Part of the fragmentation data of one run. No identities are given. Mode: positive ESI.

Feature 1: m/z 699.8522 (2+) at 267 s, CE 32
strong (>30%): 699.8542
medium (5-30%): 110.0715 186.1239 214.1185 486.2567 690.8513 691.3427
weak (<5%): 127.0868 129.1025 141.1023 147.1129 169.0973 234.1447 321.1766

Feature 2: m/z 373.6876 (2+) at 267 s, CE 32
strong (>30%): 72.0809
medium (5-30%): 55.0546 169.0973 187.1080 215.1031 239.1502 532.2732 647.3002
weak (<5%): 70.0652 373.6859 433.2045 533.2778

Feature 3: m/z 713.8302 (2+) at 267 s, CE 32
strong (>30%): 713.8336
medium (5-30%): 563.2847 563.7859 620.7986 621.2993
weak (<5%): 129.1028 324.0808 519.7699 576.3090 577.2844 670.3137 670.8177 704.8273 705.3240

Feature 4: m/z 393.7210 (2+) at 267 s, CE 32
strong (>30%): 72.0809 84.0447 86.0966 110.0712 129.1018
medium (5-30%): 60.0447 70.0653 84.0810 105.0657 199.0721 216.0996 302.7872 371.2108 687.3834

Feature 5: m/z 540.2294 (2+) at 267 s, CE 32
strong (>30%): 110.0717 491.2396 491.7413 540.2308
medium (5-30%): 84.0443 84.0802 136.0754 237.1273 404.6799 425.6919 434.6981 469.2231 482.2328 482.7253

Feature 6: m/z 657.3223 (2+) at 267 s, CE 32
strong (>30%): 110.0716 129.1024
medium (5-30%): 106.0497 138.0562 217.0824 226.1561 615.9462 621.6207 650.6554 650.9625 651.3104 743.3201 863.3616 871.9022

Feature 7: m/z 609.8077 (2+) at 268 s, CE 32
strong (>30%): 609.8086
medium (5-30%): 101.0711 110.0714 129.1024 552.2944 576.3104 601.2982 691.3370 819.4321
weak (<5%): 240.1345 272.1240 465.2448 477.2433 600.8054

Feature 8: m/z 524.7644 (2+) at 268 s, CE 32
strong (>30%): 110.0715 136.0752 524.7645
medium (5-30%): 84.0445 84.0808 129.1031 165.0531 166.0622 182.0808 284.0989 301.1289 509.7609 515.7529 516.2511

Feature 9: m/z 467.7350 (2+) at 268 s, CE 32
strong (>30%): 72.0809 84.0808 110.0715 186.1239 486.2539 593.2985 593.7943
medium (5-30%): 127.0866 129.1024 141.1023 169.0974 214.1169 486.7507 543.7618

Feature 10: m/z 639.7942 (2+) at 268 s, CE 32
strong (>30%): 101.0711 106.0499 129.1027 175.0714 193.0820 216.0984 337.1515 355.1617 383.1548 639.7969 754.3352 853.4045
medium (5-30%): 105.0659 871.4232

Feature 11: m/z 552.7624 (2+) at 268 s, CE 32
strong (>30%): 84.0444 129.1022 130.0500 147.0765 234.1083 355.1613
medium (5-30%): 84.0808 101.0711 102.0552 217.0818 337.1495 383.1561 552.7684 704.3558

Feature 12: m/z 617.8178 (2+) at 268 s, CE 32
strong (>30%): 130.0501 147.0767
medium (5-30%): 86.0965 101.0710 110.0716 129.1023 145.0607 218.1136 275.1345 362.1669 586.3220 617.8171 873.4684 1088.5612

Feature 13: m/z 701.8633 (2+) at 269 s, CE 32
strong (>30%): 110.0715 701.8661
medium (5-30%): 411.2351 439.2286 964.4992 965.4918
weak (<5%): 416.2642 482.7513 551.2816 552.2974 692.8478 796.3961 867.4379 947.4739

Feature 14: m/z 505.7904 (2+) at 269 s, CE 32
strong (>30%): 129.1023 505.7909
medium (5-30%): 84.0808 116.0707 442.2767
weak (<5%): 70.0650 222.1235 240.1351 386.2286 391.7173 434.2580 448.2583 570.3718 771.4476

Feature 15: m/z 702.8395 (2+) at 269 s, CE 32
strong (>30%): 702.8439
medium (5-30%): 110.0715 129.1022 552.2922 576.3126 609.8120 691.3359 819.4279 964.5089 965.5027
weak (<5%): 141.0660 159.0760 477.2382 947.5046

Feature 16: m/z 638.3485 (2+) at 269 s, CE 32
strong (>30%): 129.1024 638.3468
medium (5-30%): 105.0663 110.0716 130.0511 147.0776 186.1223 209.1409 216.0983 234.1080
weak (<5%): 181.0611 199.0720 237.1354 629.8405

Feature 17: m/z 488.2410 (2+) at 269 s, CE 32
strong (>30%): 72.0809 84.0443 86.0967 110.0718 129.1025 147.0764
medium (5-30%): 70.0650 74.0603 84.0808 101.0709 102.0561 130.0497 234.1084 240.1369

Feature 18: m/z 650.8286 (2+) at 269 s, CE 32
strong (>30%): 129.1023 434.1877 650.8281
medium (5-30%): 145.0609 157.0972 185.0920 186.0863 193.0818 232.0924 240.1340 329.1464 598.3070 641.8206 867.4700

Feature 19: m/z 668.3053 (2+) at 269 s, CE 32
strong (>30%): 101.0710 106.0500 129.1023 141.0660 159.0766 175.0715 187.0716 193.0821 216.0979 303.1303 615.7842 668.3074 928.4417 1143.5364

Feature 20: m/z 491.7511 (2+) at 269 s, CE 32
strong (>30%): 72.0808 110.0714 156.0769 171.1492 491.7514
medium (5-30%): 187.1077 199.1449 335.1684 442.2159 532.2734 647.2988 669.3369 784.3621 785.3629

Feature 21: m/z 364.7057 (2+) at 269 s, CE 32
strong (>30%): 308.1638 364.7061
medium (5-30%): 70.0652 84.0443 86.0965 110.0586 128.0707 166.1142 222.6562 230.6353 286.6426 287.1786 308.6653 343.1852

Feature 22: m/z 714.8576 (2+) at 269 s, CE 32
strong (>30%): 714.8598
medium (5-30%): 129.1023 130.0501 147.0766 234.1087 240.1345 562.2469 706.3469 867.4684
weak (<5%): 217.0824 569.3040 705.8591 754.3820 868.4737

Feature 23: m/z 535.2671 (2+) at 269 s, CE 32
strong (>30%): 110.0714 535.2651
medium (5-30%): 86.0964 112.1119 171.1493 199.1447 243.1083 378.6855 468.7444 482.7443 526.2625 526.7595 756.3579 871.3943

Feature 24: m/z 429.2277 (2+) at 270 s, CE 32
strong (>30%): 70.0653 86.0965 129.1024 429.2286
medium (5-30%): 60.0447 84.0444 84.0808 88.0393 105.0662 106.0500 110.0718 132.1026 181.0622 372.6861

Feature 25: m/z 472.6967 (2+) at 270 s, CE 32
strong (>30%): 72.0807 84.0808 110.0717 129.1024 159.0761 240.1347 472.6995
medium (5-30%): 70.0651 84.0443 141.0662 239.1490 355.1600 357.6710 577.2609

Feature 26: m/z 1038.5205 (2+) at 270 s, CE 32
strong (>30%): 744.3279 965.4725 1016.4947 1016.9955 1029.5033 1029.9962 1030.4991 1332.7133
medium (5-30%): 284.1349 745.3287 896.9691 965.9730 1031.0055 1333.7219

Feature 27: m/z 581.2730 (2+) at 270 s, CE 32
strong (>30%): 84.0444 130.0501 141.0658 147.0766 159.0766 187.0720 234.1087 581.2714
medium (5-30%): 102.0551 129.1026 217.0819 488.2406 704.3658 928.4358

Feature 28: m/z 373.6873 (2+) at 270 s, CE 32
strong (>30%): 72.0810 84.0808 101.0716 197.0676
medium (5-30%): 54.4521 60.0442 69.0640 70.0654 84.0435 102.0539 116.0695 172.6075 187.1108

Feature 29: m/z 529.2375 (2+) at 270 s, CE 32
strong (>30%): 84.0446 86.0962 110.0715 480.2502 518.2448 518.4956 518.7527
medium (5-30%): 84.0806 101.0708 129.1025 465.2446 480.7555 513.9915 514.2373

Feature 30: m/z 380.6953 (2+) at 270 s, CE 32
strong (>30%): 72.0809 129.1023
medium (5-30%): 84.0807 88.0394 118.0862 145.0608 173.0557 226.1188 239.1500 240.1340 361.2052 471.2579 472.2404 489.2716

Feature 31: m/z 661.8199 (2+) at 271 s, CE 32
strong (>30%): 661.8195
medium (5-30%): 129.1024 456.1697 754.3382
weak (<5%): 222.1228 240.1344 272.0841 569.2671 609.3010 652.8138 653.3055 861.4612 882.4279 1083.5134

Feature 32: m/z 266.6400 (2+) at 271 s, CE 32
strong (>30%): 84.0444 86.0965 101.0710
medium (5-30%): 69.0699 117.0660 127.0503 129.0660 132.1022 145.0605 197.1287 226.6109 235.1236 240.0981 255.1092

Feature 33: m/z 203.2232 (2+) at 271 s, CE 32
strong (>30%): 112.1122 129.1388
medium (5-30%): 157.0764 189.0001 203.2225
weak (<5%): 84.0813 126.0559 170.9906

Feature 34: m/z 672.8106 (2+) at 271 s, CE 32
strong (>30%): 672.8110
medium (5-30%): 110.0716 629.2948 663.7991
weak (<5%): 126.0554 129.1030 274.0940 629.7929 641.8106 654.7804 664.2933 679.8508 680.3525 1322.6423

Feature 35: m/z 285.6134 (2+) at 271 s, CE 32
strong (>30%): 86.0965 285.6133
medium (5-30%): 84.0447 84.0806 173.0921 206.0689 206.5629 220.0665 229.0713 248.0986 276.6080 312.1003 383.1357 427.1290

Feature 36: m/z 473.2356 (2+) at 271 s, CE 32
strong (>30%): 72.0809 84.0446 84.0809 87.0555 102.0551 118.0868 129.1023 141.0658 159.0764 187.0720 239.1502 240.1349
medium (5-30%): 172.0725 361.2109

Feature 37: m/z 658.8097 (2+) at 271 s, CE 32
strong (>30%): 110.0716 129.1017
medium (5-30%): 101.0708 130.0497 136.0758 187.1434 497.2581 586.6068 643.2842 644.2805 653.3317 653.6549 756.3621 882.4447

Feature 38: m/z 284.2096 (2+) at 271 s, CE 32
strong (>30%): 84.0810 112.1123 275.2044 275.6985 284.2109
medium (5-30%): 58.0655 81.0700 129.1386 243.6894 257.6871 266.2008 266.6918 286.0115 302.0616

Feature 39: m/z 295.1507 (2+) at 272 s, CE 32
strong (>30%): 84.0444 86.0964 132.1022
medium (5-30%): 87.0552 101.0710 115.0503 129.0658 197.1286 198.0878 201.0981 216.0973 246.1166 255.1208 312.1305

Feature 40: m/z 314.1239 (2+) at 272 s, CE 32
strong (>30%): 86.0964 235.0718 257.5821 314.1235
medium (5-30%): 170.5499 226.0657 234.5794 235.5712 248.5771 249.0694 258.0838 369.1183 484.1464 514.1580

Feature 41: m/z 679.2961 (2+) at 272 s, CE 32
strong (>30%): 679.2963
medium (5-30%): 141.0661 159.0766 528.7509 529.2315 586.2642
weak (<5%): 101.0711 102.0552 129.1027 187.0727 430.1564 586.7634 670.2872 670.7855

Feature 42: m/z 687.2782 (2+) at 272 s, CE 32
strong (>30%): 687.2807
medium (5-30%): 129.1025 536.7339 594.2476 594.7435 678.2747 678.7720
weak (<5%): 141.0659 159.0768 493.2202 527.7245 537.2382 585.2466 669.7695

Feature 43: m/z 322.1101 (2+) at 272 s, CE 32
strong (>30%): 84.0444 86.0965 101.0710 214.0549 242.5654 256.5627 322.1099 354.0493
medium (5-30%): 132.1020 169.5310 243.0650 257.0630 313.5984 366.0496

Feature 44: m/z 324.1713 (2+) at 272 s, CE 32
strong (>30%): 74.0601 84.0445 203.1028 304.1615 417.2456 546.2903
medium (5-30%): 56.0498 86.0964 102.0549 140.0699 185.0919 231.0972 418.2464 433.2058

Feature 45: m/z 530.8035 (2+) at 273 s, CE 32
strong (>30%): 86.0965 110.0714 129.1025 156.0770 201.1234 682.3755
medium (5-30%): 84.0806 183.1143 229.1187 525.2903 530.8023 532.8002 624.8588 682.8746

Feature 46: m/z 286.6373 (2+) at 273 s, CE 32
strong (>30%): 84.0445 86.0965 115.0505 246.1166
medium (5-30%): 69.0701 87.0553 129.0661 132.1022 197.1281 201.0977 255.1216 283.1039 312.1330 313.1153

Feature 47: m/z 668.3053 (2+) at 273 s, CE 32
strong (>30%): 101.0711 106.0498 129.1022 141.0660 159.0764 175.0714 187.0715 193.0826 216.0981 615.7875 668.3063 928.4453
medium (5-30%): 102.0550 659.2961

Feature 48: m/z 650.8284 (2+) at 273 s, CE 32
strong (>30%): 129.1024 187.1443 578.6107 578.9415 650.8309 867.4123 867.8978
medium (5-30%): 101.0704 110.0716 157.0973 215.1391 434.1884 579.2687 868.4081

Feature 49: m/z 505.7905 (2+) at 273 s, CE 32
strong (>30%): 129.1024 505.7916
medium (5-30%): 84.0809 116.0708 442.2795
weak (<5%): 70.0652 197.1048 222.1237 240.1355 386.2261 391.7211 434.2628 448.2560 771.4557

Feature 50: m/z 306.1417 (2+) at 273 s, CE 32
strong (>30%): 86.0965 87.0553 115.0505 132.1019 226.5914 480.1924 497.2367
medium (5-30%): 84.0443 101.0710 240.5890 283.1364 384.1439 452.1818 554.2520

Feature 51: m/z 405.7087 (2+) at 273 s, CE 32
strong (>30%): 86.0965 136.0873 164.0821 383.7137 384.2149
medium (5-30%): 84.0808 87.0554 110.0715 129.1024 292.1406 309.6562 318.6605 327.1714 375.2001

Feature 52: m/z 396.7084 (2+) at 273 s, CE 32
strong (>30%): 86.0965 106.0501 129.1024 187.1079
medium (5-30%): 60.0446 72.0807 84.0808 88.0398 110.0717 127.0871 142.0865 215.1029 216.1356 578.3139

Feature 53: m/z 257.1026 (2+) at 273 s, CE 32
strong (>30%): 84.0438 86.0965 162.5525 213.5866 242.0975 242.9288 257.1001
medium (5-30%): 101.0714 224.5808 224.9190 233.5847 235.0721 242.6007 255.0773

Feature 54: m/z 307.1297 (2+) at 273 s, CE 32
strong (>30%): 84.0444 86.0965 87.0552 115.0500 132.1031 218.5794 232.5787 241.5913 260.6079 289.6109 307.1287
medium (5-30%): 227.5889 250.1093 283.6136

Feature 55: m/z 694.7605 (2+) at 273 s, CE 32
strong (>30%): 110.0715 129.1025 195.0803 688.6407 688.9703 689.3060
medium (5-30%): 101.0716 187.0730 226.1586 306.1435 623.9526 624.2792 656.3041 688.3164

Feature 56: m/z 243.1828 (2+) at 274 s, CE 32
strong (>30%): 84.0445 86.0964 102.0913 104.1069 123.1180 132.1018 197.1285 229.0029 243.1828 302.1957
medium (5-30%): 70.0651 162.8979 184.9132 214.0544

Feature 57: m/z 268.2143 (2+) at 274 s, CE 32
strong (>30%): 81.0699 84.0808 99.0803 112.1121 136.0612 201.6594 259.7019 268.2149
medium (5-30%): 58.0652 129.1391 210.1741 250.6956 259.2107 419.3394

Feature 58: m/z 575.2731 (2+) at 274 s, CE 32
strong (>30%): 84.0444 84.0808 101.0710 106.0502 110.0716 129.1023 175.0715 193.0821 216.0970 244.1326 272.1235 522.7476 557.2634 742.3682

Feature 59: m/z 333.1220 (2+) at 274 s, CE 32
strong (>30%): 72.0809 86.0968 186.1242 187.1275 188.1288 214.1196 215.1211 216.1239
medium (5-30%): 84.0441 127.0868 141.1019 169.0973 170.1001 171.1025

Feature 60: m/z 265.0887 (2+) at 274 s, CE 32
strong (>30%): 84.0439 86.0962 153.1647 170.9938 220.9942 251.0052 283.0301

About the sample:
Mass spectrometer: Thermo Q Exactive HF-X Orbitrap
This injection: run type: pooled QC; chromatography: Reversed phase; Acquity UPLC HSS T3 C18 (100 x 2.1mm, 1.8um); material: Seminal plasma
Dataset: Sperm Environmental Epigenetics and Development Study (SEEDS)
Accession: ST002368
